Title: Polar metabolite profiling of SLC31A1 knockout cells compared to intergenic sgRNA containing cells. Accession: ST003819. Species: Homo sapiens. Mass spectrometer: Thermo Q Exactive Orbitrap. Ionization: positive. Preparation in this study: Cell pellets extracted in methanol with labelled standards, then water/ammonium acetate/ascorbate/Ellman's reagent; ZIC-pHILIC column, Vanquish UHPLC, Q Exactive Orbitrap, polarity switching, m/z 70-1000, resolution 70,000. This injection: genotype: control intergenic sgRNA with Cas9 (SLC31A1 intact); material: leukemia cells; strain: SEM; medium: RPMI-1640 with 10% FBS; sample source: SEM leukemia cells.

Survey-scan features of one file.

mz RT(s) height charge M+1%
374.108 505 8.5e5 - -
193.082 505 6.5e5 - -
173.021 505 6.1e5 - -
274.111 505 4.3e5 - -
263.087 505 4.2e5 - -
157.033 505 3.8e5 - -
163.006 505 3.1e5 - -
333.060 505 3.0e5 - -
100.039 505 2.3e5 - -
328.103 506 1.1e6 - -
332.064 506 9.4e5 - -
304.066 506 9.2e5 - -
279.118 506 8.7e5 - -
344.097 506 8.6e5 - -
307.113 506 7.8e5 - -
398.071 506 7.2e5 - -
348.128 506 6.4e5 - -
227.055 506 5.1e5 - -
295.050 506 4.8e5 - -
262.049 506 4.2e5 - -
372.092 506 4.1e5 - -
96.044 506 3.8e5 - -
319.102 506 3.6e5 - -
259.100 506 3.5e5 - -
269.106 506 2.5e5 - -
445.145 506 2.4e5 - -
103.039 506 2.3e5 - -
275.087 508 1.6e6 - -
125.035 508 1.5e6 - -
297.097 508 1.4e6 - -
183.040 508 9.5e5 - -
268.045 508 7.4e5 - -
335.108 508 7.0e5 - -
359.108 508 6.1e5 - -
330.081 508 6.1e5 - -
297.027 508 5.7e5 - -
329.097 508 5.6e5 - -
72.044 508 5.4e5 - -
163.050 508 5.1e5 - -
311.087 508 4.5e5 - -
218.079 508 4.2e5 - -
312.071 508 4.2e5 - -
292.150 508 3.0e5 - -
366.102 508 2.9e5 - -
181.061 509 1.7e6 - -
319.006 509 1.6e6 - -
258.110 509 1.5e6 - -
168.065 509 1.2e6 - -
362.108 509 1.1e6 - -
148.060 509 1.1e6 - -
281.067 509 7.4e5 - -
226.092 509 6.8e5 - -
305.097 509 6.5e5 - -
315.118 509 6.1e5 - -
348.092 509 6.0e5 - -
296.097 509 6.0e5 - -
337.019 509 5.5e5 - -
422.129 509 5.5e5 - -
406.134 509 5.0e5 - -
305.001 509 4.8e5 - -
166.061 509 3.8e5 - -
302.053 509 3.7e5 - -
118.050 509 3.1e5 - -
235.092 510 1.7e6 - -
303.049 510 1.6e6 - -
471.125 510 6.5e5 - -
239.066 510 4.4e5 - -
356.118 510 3.8e5 - -
319.023 510 3.6e5 - -
416.118 510 3.4e5 - -
147.076 510 3.1e5 - -
210.076 510 2.7e5 - -
256.093 510 2.5e5 - -
360.128 510 2.4e5 - -
445.977 510 2.2e5 - -
228.086 511 1.5e6 - -
315.080 511 1.1e6 - -
301.103 511 9.7e5 - -
148.097 511 2.8e5 - -
290.123 511 2.6e5 - -
299.087 512 9.9e5 - -
400.124 512 3.4e5 - -
196.073 513 1.5e6 - -
247.140 513 1.0e6 - -
224.055 514 3.7e5 - -
216.050 516 2.1e6 - -
275.123 516 1.3e6 - -
321.129 516 9.0e5 - -
283.092 516 8.7e5 - -
254.066 516 8.7e5 - -
124.063 516 8.7e5 - -
231.047 516 7.5e5 - -
386.107 516 4.1e5 - -
402.102 516 3.4e5 - -
354.139 516 3.0e5 - -
251.124 517 1.8e6 - -
306.118 517 1.6e6 - -
286.055 517 1.1e6 - -
246.061 517 1.0e6 - -
287.076 517 9.3e5 - -
331.113 517 8.9e5 - -
269.065 517 8.9e5 - -
394.134 517 7.7e5 - -
194.045 517 7.2e5 - -
285.060 517 7.1e5 - -
398.129 517 4.7e5 - -
236.113 517 4.7e5 - -
366.139 517 4.4e5 - -
230.085 517 4.4e5 - -
210.097 517 4.3e5 - -
390.102 517 4.2e5 - -
388.123 517 4.1e5 - -
173.045 517 3.9e5 - -
261.072 517 3.9e5 - -
249.080 517 3.7e5 - -
355.113 517 3.6e5 - -
205.118 517 3.6e5 - -
313.176 517 3.6e5 - -
383.217 517 3.1e5 - -
320.134 517 2.9e5 - -
327.008 517 2.5e5 - -
302.087 518 2.1e6 - -
285.108 518 1.9e6 - -
147.040 518 1.7e6 - -
220.095 518 1.6e6 - -
324.092 518 1.4e6 - -
128.034 518 1.2e6 - -
345.080 518 1.0e6 - -
276.071 518 9.6e5 - -
137.071 518 8.8e5 - -
306.082 518 8.8e5 - -
717.059 518 8.6e5 - -
210.040 518 7.6e5 - -
376.123 518 7.1e5 - -
340.047 518 6.8e5 - -
246.108 518 6.5e5 - -
404.118 518 6.4e5 - -
333.081 518 6.1e5 - -
259.044 518 5.8e5 - -
270.061 518 5.5e5 - -
342.081 518 5.1e5 - -
194.066 518 4.9e5 - -
173.064 518 4.5e5 - -
85.028 518 4.5e5 - -
155.034 518 4.5e5 - -
414.102 518 4.1e5 - -
285.071 518 4.0e5 - -
166.071 518 4.0e5 - -
384.091 518 3.6e5 - -
215.094 518 3.6e5 - -
255.061 518 2.8e5 - -
252.050 518 2.7e5 - -
257.077 519 1.8e6 - -
711.068 519 1.6e6 - -
84.044 519 1.5e6 - -
289.103 519 1.4e6 - -
149.023 519 1.3e6 - -
157.049 519 1.2e6 - -
258.059 519 1.0e6 - -
446.053 519 9.1e5 - -
305.086 519 8.3e5 - -
709.071 519 7.6e5 - -
243.047 519 7.4e5 - -
363.120 519 7.3e5 - -
205.082 519 7.2e5 - -
499.057 519 7.0e5 - -
444.056 519 6.8e5 - -
201.039 519 6.7e5 - -
501.053 519 6.4e5 - -
110.024 519 6.3e5 - -
221.065 519 5.4e5 - -
327.070 519 5.1e5 - -
239.055 519 4.9e5 - -
275.076 519 4.3e5 - -
146.045 519 4.2e5 - -
373.074 519 4.1e5 - -
187.108 519 3.9e5 - -
308.134 519 3.9e5 - -
168.029 519 3.8e5 - -
260.095 519 3.3e5 - -
432.113 519 3.1e5 - -
357.080 519 3.0e5 - -
713.065 520 1.9e6 - -
185.045 520 1.6e6 - -
715.062 520 1.4e6 - -
167.034 520 1.3e6 - -
380.118 520 1.1e6 - -
139.039 520 1.1e6 - -
288.070 520 9.7e5 - -
233.066 520 9.1e5 - -
338.050 520 8.7e5 - -
253.082 520 8.2e5 - -
254.087 520 7.8e5 - -
188.055 520 7.5e5 - -
375.091 520 6.0e5 - -
360.092 520 5.4e5 - -
172.024 520 5.4e5 - -
207.040 520 4.3e5 - -
448.050 520 4.3e5 - -
209.056 520 4.1e5 - -
336.053 520 3.7e5 - -
169.049 520 3.7e5 - -
221.055 520 3.5e5 - -
234.061 520 3.5e5 - -
361.123 520 3.4e5 - -
343.064 520 3.3e5 - -
347.116 520 3.2e5 - -
168.069 520 3.2e5 - -
335.116 520 3.2e5 - -
237.108 520 3.2e5 - -
265.103 521 1.7e6 - -
230.077 521 1.4e6 - -
364.123 521 1.3e6 - -
338.108 521 9.9e5 - -
176.055 521 9.2e5 - -
363.092 521 9.1e5 - -
265.111 521 8.7e5 - -
113.023 521 8.5e5 - -
186.087 521 6.1e5 - -
403.084 521 5.9e5 - -
212.087 521 5.8e5 - -
151.039 521 5.6e5 - -
354.082 521 5.4e5 - -
304.113 521 5.4e5 - -
327.118 521 5.0e5 - -
291.069 521 4.7e5 - -
303.069 521 4.6e5 - -
337.124 521 4.6e5 - -
97.028 521 4.3e5 - -
197.044 521 4.2e5 - -
302.098 521 4.2e5 - -
267.090 521 4.1e5 - -
286.111 521 3.9e5 - -
340.102 521 3.8e5 - -
298.112 521 3.7e5 - -
243.061 521 3.7e5 - -
342.102 521 3.7e5 - -
273.059 521 3.7e5 - -
317.048 521 3.4e5 - -
433.095 521 3.4e5 - -
401.213 521 3.3e5 - -
263.076 521 3.0e5 - -
281.106 521 3.0e5 - -
143.034 521 2.7e5 - -
352.123 523 1.9e6 - -
218.066 523 1.5e6 - -
263.124 523 1.5e6 - -
314.087 523 1.3e6 - -
340.123 523 1.1e6 - -
158.045 523 9.8e5 - -
241.082 523 9.3e5 - -
159.040 523 8.9e5 - -
410.129 523 8.6e5 - -
295.056 523 8.1e5 - -
336.128 523 7.7e5 - -
212.085 523 7.0e5 - -
396.113 523 6.6e5 - -
296.076 523 6.1e5 - -
204.050 523 5.7e5 - -
264.071 523 5.4e5 - -
213.094 523 5.3e5 - -
216.098 523 5.1e5 - -
136.060 523 5.0e5 - -
403.134 523 4.8e5 - -
371.108 523 4.5e5 - -
122.024 523 4.5e5 - -
375.198 523 4.4e5 - -
330.129 523 4.3e5 - -
281.076 523 4.3e5 - -
345.092 523 4.2e5 - -
434.129 523 4.1e5 - -
349.123 523 4.1e5 - -
295.121 523 4.0e5 - -
223.071 523 3.6e5 - -
452.139 523 3.4e5 - -
212.013 523 3.0e5 - -
401.118 523 2.8e5 - -
228.050 524 2.0e6 - -
324.128 524 1.9e6 - -
135.055 524 1.5e6 - -
310.113 524 1.4e6 - -
260.087 524 1.0e6 - -
167.081 524 1.0e6 - -
446.129 524 7.2e5 - -
333.129 524 5.5e5 - -
193.134 524 4.2e5 - -
317.086 524 4.0e5 - -
365.118 524 3.6e5 - -
328.113 524 3.4e5 - -
289.111 524 3.4e5 - -
295.092 524 3.2e5 - -
189.051 524 3.2e5 - -
212.109 524 3.1e5 - -
127.050 525 9.1e5 - -
313.103 525 6.3e5 - -
332.146 525 6.0e5 - -
466.155 525 2.6e5 - -
124.039 527 1.1e6 - -
149.071 527 2.2e5 - -
395.015 528 7.5e5 - -
147.055 528 3.3e5 - -
241.154 528 3.2e5 - -
191.055 528 2.4e5 - -
74.096 529 1.7e6 - -
124.999 529 1.6e6 - -
152.034 529 1.6e6 - -
165.066 529 1.1e6 - -
164.067 529 2.3e5 - -
71.072 529 2.2e5 - -
107.065 531 1.9e6 - -
274.111 531 3.6e5 - -
161.092 531 3.6e5 - -
109.101 531 2.5e5 - -
78.067 532 2.0e6 - -
110.071 532 1.9e6 - -
164.085 532 1.8e6 - -
164.091 532 8.4e5 - -
362.083 532 6.8e5 - -
402.132 532 5.7e5 - -
284.106 532 5.0e5 - -
245.064 532 3.3e5 - -
117.076 532 3.1e5 - -
124.073 532 2.8e5 - -
193.061 533 1.2e6 - -
355.023 533 1.0e6 - -
133.074 533 8.9e5 - -
258.132 533 7.2e5 - -
219.116 533 6.0e5 - -
294.109 533 4.9e5 - -
157.074 533 2.3e5 - -
135.096 534 6.6e5 - -
71.073 534 5.7e5 - -
296.065 534 3.0e5 - -
216.070 534 2.6e5 - -
292.114 534 2.4e5 - -
252.127 534 2.4e5 - -
259.107 535 1.8e6 - -
98.984 535 6.8e5 - -
197.056 535 6.7e5 - -
86.096 535 5.8e5 - -
432.143 535 3.9e5 - -
329.005 535 3.2e5 - -
123.044 535 2.6e5 - -
124.087 536 8.6e5 - -
163.061 536 3.2e5 - -
114.066 536 3.0e5 - -
426.123 536 2.9e5 - -
159.076 537 2.2e6 - -
258.002 537 1.1e6 - -
666.131 537 9.4e5 1 39
258.224 537 8.2e5 - -
133.063 537 7.3e5 - -
335.091 537 4.8e5 - -
186.087 537 2.9e5 - -
287.095 537 2.7e5 - -
292.114 537 2.4e5 - -
299.123 539 4.8e5 - -
221.065 539 2.8e5 - -
290.135 539 2.7e5 - -
270.054 539 2.6e5 - -
257.149 539 2.4e5 - -
430.135 540 5.3e5 - -
357.118 540 5.0e5 - -
374.074 540 4.5e5 - -
405.209 540 4.2e5 - -
338.086 540 3.7e5 - -
362.074 540 2.9e5 - -
393.102 540 2.7e5 - -
295.113 540 2.6e5 - -
230.079 540 2.5e5 - -
400.243 540 2.4e5 - -
358.114 541 2.0e6 - -
239.095 541 9.3e5 - -
149.045 541 6.5e5 - -
305.067 541 4.9e5 - -
335.144 541 3.6e5 - -
428.082 541 2.8e5 - -
105.074 541 2.3e5 - -
466.155 541 2.3e5 - -
210.076 541 2.1e5 - -
383.217 541 2.1e5 - -
380.118 542 7.5e5 - -
300.071 542 5.9e5 - -
365.118 542 5.6e5 - -
304.113 542 5.3e5 - -
323.108 542 5.1e5 - -
379.030 542 4.9e5 - -
131.082 542 4.7e5 - -
240.050 542 3.7e5 - -
246.061 542 3.4e5 - -
438.124 542 3.3e5 - -
230.102 542 2.9e5 - -
184.082 542 2.7e5 - -
335.116 542 2.5e5 - -
505.166 542 2.2e5 - -
357.129 542 2.2e5 - -
306.118 543 2.0e6 1 13
350.108 543 1.9e6 1 14
182.045 543 1.9e6 - -
277.103 543 1.8e6 1 11
